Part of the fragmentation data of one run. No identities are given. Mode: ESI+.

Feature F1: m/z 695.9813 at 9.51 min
87.0444:100 261.1721:48 157.1236:37 184.8921:34 203.1316:34 226.9602:32 693.4913:31 533.3359:30 675.4477:29 359.2213:28

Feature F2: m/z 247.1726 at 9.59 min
124.0905:100 107.0625:38 148.0901:32 121.0815:14 125.0908:13 165.1194:13 188.1072:11 149.0969:9 127.0460:9 134.0614:9

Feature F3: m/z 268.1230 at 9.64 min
101.0635:100 87.0471:33 186.1178:29 226.2583:20 187.1226:19 224.2421:18 151.0794:18 173.1048:16 222.1395:15 136.0761:14

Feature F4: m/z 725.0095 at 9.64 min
87.0472:100 203.1296:80 145.0861:54 175.1367:47 704.4801:35 444.7324:34 417.2532:33 365.1130:33 396.8791:29 200.1230:28

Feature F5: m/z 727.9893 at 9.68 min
727.9878:100 365.1135:28 200.1233:23 184.0762:22 145.0904:20 87.0485:17 135.0140:17 359.2151:17 117.0969:16 475.3021:16

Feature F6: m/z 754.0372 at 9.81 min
203.1351:100 87.0469:87 145.0914:83 399.2440:70 733.5145:68 229.1551:63 117.0974:63 734.0148:61 707.4694:51 417.2594:50

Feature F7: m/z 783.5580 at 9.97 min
203.1355:100 87.0469:68 145.0937:65 255.1594:43 475.3152:42 200.1284:37 417.2570:37 184.0809:33 117.0945:32 233.1794:32

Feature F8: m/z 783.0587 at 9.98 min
87.0480:100 203.1318:93 762.5234:54 319.2271:52 399.2520:41 366.1104:40 763.0339:40 200.1239:40 117.0922:35 261.1800:35

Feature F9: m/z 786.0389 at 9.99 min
786.0352:100 87.0480:13 184.0794:9 784.0602:8 417.2664:7 762.5317:7 226.9608:6 365.1106:6 86.1013:5 399.2584:5

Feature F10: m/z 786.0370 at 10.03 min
786.0359:100 203.1359:31 226.9550:28 763.0322:20 783.0535:19 184.0777:17 252.8829:17 365.1152:16 101.0979:15 148.9878:14

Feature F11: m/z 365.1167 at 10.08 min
365.1168:100 184.8964:28 158.9710:27 203.0625:19 163.0057:14 317.2604:12 172.1008:12 185.8932:12 226.9636:12 137.1395:11

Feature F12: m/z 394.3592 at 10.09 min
394.3597:100 134.1009:23 323.2681:6 322.2637:6 135.1056:3 158.9696:2 90.9823:1 251.1665:1 324.2728:1 172.1004:1

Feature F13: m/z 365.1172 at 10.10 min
365.1168:100 226.9619:25 363.2070:17 305.0906:14 213.0169:13 203.0911:13 127.9202:12 363.2715:12 123.0880:11 172.1065:11

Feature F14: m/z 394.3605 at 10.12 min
394.3595:100 134.1011:27 158.9695:12 322.2665:7 323.2717:7 135.1037:6 90.9805:6 184.8943:5 107.9713:4 285.3115:4

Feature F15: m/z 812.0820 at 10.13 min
87.0489:100 203.1329:98 200.1311:85 417.2608:75 157.1297:47 117.0945:47 261.1808:44 145.0931:42 216.9272:42 475.2960:42

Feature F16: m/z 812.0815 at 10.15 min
203.1350:100 87.0476:60 158.9698:50 200.1296:41 184.0741:32 341.2059:31 99.0875:30 117.0935:29 215.1704:27 291.2277:25

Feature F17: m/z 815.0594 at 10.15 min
815.0646:100 203.1350:21 87.0500:19 200.1320:13 117.0921:12 145.0906:12 184.0768:12 261.1852:11 475.3128:11 533.3430:10

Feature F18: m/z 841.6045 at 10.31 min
203.1387:100 87.0471:95 233.1797:74 319.2200:64 216.9345:52 200.1283:52 145.0894:51 243.9459:49 157.1272:47 820.5701:44

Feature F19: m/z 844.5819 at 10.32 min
844.5787:100 203.1324:37 229.1512:24 200.1331:19 226.9591:18 821.0732:18 87.0489:18 107.9707:17 417.2508:16 551.4517:15

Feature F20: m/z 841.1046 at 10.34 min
87.0483:100 203.1331:90 200.1291:67 226.9579:49 117.0931:47 823.5554:42 216.9330:40 204.1391:39 99.0835:36 533.3428:32

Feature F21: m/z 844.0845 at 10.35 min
844.0828:100 475.3080:21 226.9553:20 87.0477:18 533.3501:16 107.9716:14 707.4705:14 418.2587:14 841.5869:13 255.1613:12

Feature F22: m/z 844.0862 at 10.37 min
844.0837:100 533.3424:22 145.0903:18 707.4727:18 417.2679:17 192.0393:17 229.1582:17 206.1512:16 823.5574:16 146.1016:16

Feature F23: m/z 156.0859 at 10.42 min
156.0854:100 115.0609:21 142.0687:12 127.0569:11 103.0582:10 77.0400:9 104.0514:8 112.0845:8 129.0919:7 128.0677:7

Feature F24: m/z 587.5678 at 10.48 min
587.5692:100 148.9891:8 216.9269:7 315.1993:7 216.9786:6 241.0175:5 226.9552:5 543.4818:5 158.9710:5 449.3397:4

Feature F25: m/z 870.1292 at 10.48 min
203.1354:100 117.0954:69 175.1360:64 87.0478:46 475.3066:46 870.1244:43 115.0784:41 377.2690:38 591.3845:38 261.1804:38

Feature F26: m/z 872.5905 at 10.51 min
872.5882:100 203.1316:18 87.0460:17 229.1460:14 261.1722:14 200.1188:11 226.9552:11 341.1960:10 319.2259:9 258.1604:9

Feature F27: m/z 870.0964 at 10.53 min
87.0438:100 203.1275:71 226.9557:60 319.2166:59 200.1215:58 177.1178:57 261.1697:55 533.3332:49 101.0969:48 145.0859:41

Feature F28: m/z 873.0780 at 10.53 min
873.0775:100 216.9245:27 226.9542:24 197.1154:22 261.1685:21 319.2156:20 229.1407:20 856.5271:20 88.0445:17 399.2357:16

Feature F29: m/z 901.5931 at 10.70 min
901.5984:100 226.9508:25 417.2437:23 262.1674:20 157.1230:19 200.1268:18 229.1451:16 409.0402:13 87.0421:13 88.0474:12

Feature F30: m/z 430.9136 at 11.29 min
365.1082:100 158.9643:69 90.9780:46 429.2956:27 133.1098:24 177.0124:21 366.1113:20 267.0437:18 352.0359:15 161.0200:14

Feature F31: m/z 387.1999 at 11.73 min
387.1963:100 254.0948:17 385.3101:17 385.2478:16 148.9875:13 340.1988:13 194.0961:12 305.2472:12 267.0594:12 167.0764:11

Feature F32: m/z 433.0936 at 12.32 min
365.1041:100 158.9626:66 226.9533:39 163.0000:37 90.9766:31 430.2743:18 177.0164:17 80.9543:17 306.1022:17 321.1433:17

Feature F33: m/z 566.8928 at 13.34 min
226.9530:100 158.9640:29 365.1078:28 123.1154:15 312.9953:14 267.0487:13 298.9706:13 362.9290:12 79.0592:12 292.1224:11

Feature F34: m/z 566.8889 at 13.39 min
226.9529:100 158.9643:69 90.9778:26 177.0135:25 227.9569:19 343.2186:16 267.0450:14 365.1172:13 564.3915:13 245.0537:13

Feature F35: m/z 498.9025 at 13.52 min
158.9644:100 365.1045:67 226.9521:65 90.9771:31 172.1000:28 227.9578:18 497.3214:16 186.1155:16 87.0476:15 182.0994:14

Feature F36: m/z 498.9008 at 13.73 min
158.9640:100 226.9521:84 90.9759:53 365.1042:50 187.1175:23 162.9988:21 177.0147:18 172.0948:17 229.0772:16 268.1196:15

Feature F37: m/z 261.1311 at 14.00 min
261.1325:100 161.0979:27 149.0612:23 179.1074:15 259.1248:14 136.0452:14 148.0953:14 192.1017:13 146.0735:13 177.0199:13

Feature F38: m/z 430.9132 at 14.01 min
365.1062:100 90.9770:41 158.9634:41 107.9668:34 366.1085:18 226.9547:15 347.0983:13 184.8922:11 403.3550:11 207.0672:10

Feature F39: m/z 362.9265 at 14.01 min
90.9785:100 158.9670:67 361.1464:67 361.2134:52 203.0531:46 105.9957:41 315.1055:37 237.0958:35 116.0596:35 226.9521:34

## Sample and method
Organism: Homo sapiens
Acquired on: maXis
Method: RPLC positive mode, maXis impact HD
Material: breast milk
Project: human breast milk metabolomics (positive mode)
